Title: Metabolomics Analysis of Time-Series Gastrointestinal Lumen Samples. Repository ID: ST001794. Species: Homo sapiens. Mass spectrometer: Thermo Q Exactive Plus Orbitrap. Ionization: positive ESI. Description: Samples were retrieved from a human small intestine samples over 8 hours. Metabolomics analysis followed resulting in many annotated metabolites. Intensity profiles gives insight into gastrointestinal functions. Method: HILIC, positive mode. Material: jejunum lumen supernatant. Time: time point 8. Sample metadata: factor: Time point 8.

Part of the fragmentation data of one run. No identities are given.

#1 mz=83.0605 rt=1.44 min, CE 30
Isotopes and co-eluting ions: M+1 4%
<pre>
56.050|2
83.061|100
</pre>

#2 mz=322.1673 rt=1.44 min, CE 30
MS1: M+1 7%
<pre>
76.073|93
80.748|100
195.997|87
198.522|88
</pre>

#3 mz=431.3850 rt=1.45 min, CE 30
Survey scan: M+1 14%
<pre>
81.070|100
95.086|87
107.086|62
123.082|57
157.920|59
</pre>

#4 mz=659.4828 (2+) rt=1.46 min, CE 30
<pre>
117.092|11
133.086|100
163.895|7
177.113|46
200.315|16
207.009|7
433.602|7
604.033|8
</pre>

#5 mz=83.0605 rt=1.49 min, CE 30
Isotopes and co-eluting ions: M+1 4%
<pre>
56.050|2
83.061|100
</pre>

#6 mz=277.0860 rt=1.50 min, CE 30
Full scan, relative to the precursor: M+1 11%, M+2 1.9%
<pre>
93.070|84
95.086|60
107.085|44
135.118|54
167.034|62
185.938|45
231.103|80
259.104|100
</pre>

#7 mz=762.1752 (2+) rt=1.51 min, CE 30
<pre>
152.071|21
169.097|2
232.028|89
232.048|2
233.031|2
249.055|100
249.115|1
250.059|2
266.081|35
383.091|5
400.118|9
417.145|6
497.102|7
514.128|2
</pre>

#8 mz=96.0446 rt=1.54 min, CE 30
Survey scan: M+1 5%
<pre>
68.050|4
96.045|100
</pre>

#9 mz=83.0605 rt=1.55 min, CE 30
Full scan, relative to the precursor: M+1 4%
<pre>
56.050|2
83.060|100
</pre>

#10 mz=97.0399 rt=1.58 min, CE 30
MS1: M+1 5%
<pre>
69.045|42
97.040|100
</pre>

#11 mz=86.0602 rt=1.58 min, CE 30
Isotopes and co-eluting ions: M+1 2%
<pre>
69.034|6
86.060|100
</pre>

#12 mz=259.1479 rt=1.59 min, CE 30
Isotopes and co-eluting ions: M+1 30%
<pre>
54.150|92
59.956|87
112.220|96
152.664|100
183.653|97
</pre>

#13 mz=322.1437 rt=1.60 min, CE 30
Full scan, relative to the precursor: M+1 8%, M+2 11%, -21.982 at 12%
<pre>
58.498|93
69.257|100
</pre>

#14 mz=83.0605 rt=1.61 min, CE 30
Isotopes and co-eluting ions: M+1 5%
<pre>
56.050|2
83.060|100
</pre>

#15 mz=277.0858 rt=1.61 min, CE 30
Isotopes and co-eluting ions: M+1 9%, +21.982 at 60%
<pre>
58.947|45
125.163|48
197.038|59
199.955|100
</pre>

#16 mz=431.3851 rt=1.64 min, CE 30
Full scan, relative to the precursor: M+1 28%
<pre>
69.070|52
76.930|50
81.070|100
92.010|57
95.085|99
107.087|60
110.124|58
</pre>

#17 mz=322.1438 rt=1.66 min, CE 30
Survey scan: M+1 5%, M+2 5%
<pre>
182.082|74
277.086|100
302.238|84
</pre>

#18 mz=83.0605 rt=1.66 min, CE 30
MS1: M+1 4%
<pre>
56.050|2
83.060|100
</pre>

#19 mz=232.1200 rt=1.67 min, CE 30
<pre>
110.060|13
152.071|100
</pre>

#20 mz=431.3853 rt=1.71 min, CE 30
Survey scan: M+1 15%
<pre>
51.758|38
54.718|38
81.070|42
107.144|40
130.586|41
147.045|100
202.672|50
</pre>

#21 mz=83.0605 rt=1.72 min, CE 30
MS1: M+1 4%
<pre>
56.050|2
83.060|100
</pre>

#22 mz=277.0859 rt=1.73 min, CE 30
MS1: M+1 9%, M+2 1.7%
<pre>
57.081|46
62.278|45
69.116|47
167.716|45
197.039|100
</pre>

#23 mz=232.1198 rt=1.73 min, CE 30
<pre>
110.060|11
152.071|100
152.100|1
</pre>

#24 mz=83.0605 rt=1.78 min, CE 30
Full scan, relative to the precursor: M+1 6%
<pre>
56.050|2
83.061|100
</pre>

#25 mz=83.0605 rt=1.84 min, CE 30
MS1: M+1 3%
<pre>
56.050|2
83.061|100
</pre>

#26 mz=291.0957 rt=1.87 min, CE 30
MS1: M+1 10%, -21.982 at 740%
<pre>
199.166|1
291.096|100
</pre>

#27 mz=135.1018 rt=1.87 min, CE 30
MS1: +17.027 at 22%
<pre>
73.065|100
</pre>

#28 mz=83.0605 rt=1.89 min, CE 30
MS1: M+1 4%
<pre>
56.050|2
83.060|100
</pre>

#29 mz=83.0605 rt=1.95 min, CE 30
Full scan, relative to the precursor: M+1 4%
<pre>
56.050|2
83.061|100
</pre>

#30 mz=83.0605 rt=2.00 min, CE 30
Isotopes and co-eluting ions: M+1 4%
<pre>
56.050|2
83.061|100
</pre>

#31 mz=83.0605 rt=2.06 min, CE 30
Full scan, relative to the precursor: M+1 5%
<pre>
56.050|2
83.061|100
</pre>

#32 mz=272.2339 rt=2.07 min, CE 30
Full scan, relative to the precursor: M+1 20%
<pre>
100.112|29
209.165|21
227.153|8
227.176|100
</pre>

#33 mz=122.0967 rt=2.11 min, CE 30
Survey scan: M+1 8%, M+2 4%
<pre>
79.054|1
122.097|100
</pre>

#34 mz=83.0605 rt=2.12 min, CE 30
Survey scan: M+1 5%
<pre>
56.050|2
83.061|100
</pre>

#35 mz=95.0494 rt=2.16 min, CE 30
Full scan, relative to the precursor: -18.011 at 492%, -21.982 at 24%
<pre>
67.055|68
95.049|100
</pre>

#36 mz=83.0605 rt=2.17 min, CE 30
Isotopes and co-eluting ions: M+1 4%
<pre>
56.050|2
83.061|100
</pre>

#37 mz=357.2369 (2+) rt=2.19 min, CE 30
<pre>
66.013|7
80.055|25
89.060|100
95.871|6
98.475|7
102.067|9
112.569|7
121.466|6
133.086|62
155.100|7
177.112|30
199.126|8
199.967|6
221.139|12
340.211|14
387.503|6
458.297|8
</pre>

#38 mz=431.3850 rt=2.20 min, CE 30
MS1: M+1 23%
<pre>
70.065|79
81.070|66
95.086|100
107.964|46
199.944|56
199.961|56
201.221|47
358.791|54
</pre>

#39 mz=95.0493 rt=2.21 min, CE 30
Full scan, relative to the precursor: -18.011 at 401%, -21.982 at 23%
<pre>
67.054|30
95.049|100
</pre>

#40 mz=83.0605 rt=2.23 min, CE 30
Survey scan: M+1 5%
<pre>
56.050|2
83.061|100
</pre>

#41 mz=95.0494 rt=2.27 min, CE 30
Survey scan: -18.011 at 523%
<pre>
67.054|26
95.049|100
</pre>

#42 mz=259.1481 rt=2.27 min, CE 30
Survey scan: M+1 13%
<pre>
75.270|41
94.029|64
110.286|44
120.081|100
</pre>

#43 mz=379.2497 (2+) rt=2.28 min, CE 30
<pre>
64.871|8
80.055|8
89.060|100
125.702|8
131.050|7
133.065|19
133.086|97
177.112|15
221.139|14
281.117|12
362.225|15
382.274|8
526.193|9
652.104|10
</pre>

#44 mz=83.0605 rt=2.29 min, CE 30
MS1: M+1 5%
<pre>
56.050|2
83.061|100
</pre>

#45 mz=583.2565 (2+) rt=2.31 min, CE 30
<pre>
145.807|1
196.808|1
251.118|4
279.113|1
283.109|1
297.124|31
299.138|2
343.130|13
495.203|4
509.220|1
523.235|1
524.242|1
553.210|2
555.235|1
565.246|2
566.229|3
568.234|4
583.256|100
</pre>

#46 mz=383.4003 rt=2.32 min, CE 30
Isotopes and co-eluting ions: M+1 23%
<pre>
55.087|80
71.949|77
188.072|100
</pre>

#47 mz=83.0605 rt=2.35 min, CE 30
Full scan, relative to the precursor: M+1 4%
<pre>
56.050|2
83.061|100
</pre>

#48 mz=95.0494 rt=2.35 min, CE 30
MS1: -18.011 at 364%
<pre>
67.055|31
95.049|100
</pre>

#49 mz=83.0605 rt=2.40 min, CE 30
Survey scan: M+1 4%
<pre>
56.050|2
83.061|100
</pre>

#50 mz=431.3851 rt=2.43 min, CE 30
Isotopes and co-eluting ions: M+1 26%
<pre>
70.065|93
79.054|67
81.070|82
95.085|100
147.044|64
149.132|87
193.159|68
348.915|51
</pre>

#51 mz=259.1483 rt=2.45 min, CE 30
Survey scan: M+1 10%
<pre>
132.132|49
142.031|51
142.123|100
</pre>

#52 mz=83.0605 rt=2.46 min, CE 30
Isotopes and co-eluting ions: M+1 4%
<pre>
56.050|2
83.061|100
</pre>

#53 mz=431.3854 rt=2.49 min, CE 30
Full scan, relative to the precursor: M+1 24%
<pre>
55.055|56
70.065|94
81.070|100
95.086|73
96.112|50
251.054|53
261.957|54
266.307|44
297.953|53
312.299|75
357.990|51
413.890|55
</pre>

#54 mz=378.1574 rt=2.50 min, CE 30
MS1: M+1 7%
<pre>
81.034|76
118.955|71
153.128|68
171.789|65
378.155|100
</pre>

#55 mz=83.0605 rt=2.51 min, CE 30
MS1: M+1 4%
<pre>
56.050|2
83.061|100
</pre>

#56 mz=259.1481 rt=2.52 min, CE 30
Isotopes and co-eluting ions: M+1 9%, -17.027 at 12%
<pre>
62.947|58
82.996|71
97.029|73
99.044|73
115.040|80
117.054|93
142.123|100
218.846|83
245.271|64
</pre>

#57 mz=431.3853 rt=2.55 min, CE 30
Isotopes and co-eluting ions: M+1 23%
<pre>
81.070|86
85.040|72
95.085|100
97.102|68
107.085|63
174.198|59
228.197|73
312.299|84
</pre>

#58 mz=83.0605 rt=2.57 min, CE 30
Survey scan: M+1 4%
<pre>
56.050|2
83.061|100
</pre>

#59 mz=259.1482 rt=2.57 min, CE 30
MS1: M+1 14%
<pre>
53.949|9
92.034|10
115.039|10
142.123|18
253.060|10
259.145|100
</pre>

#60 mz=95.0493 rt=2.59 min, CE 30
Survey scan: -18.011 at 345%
<pre>
67.055|17
95.049|100
</pre>
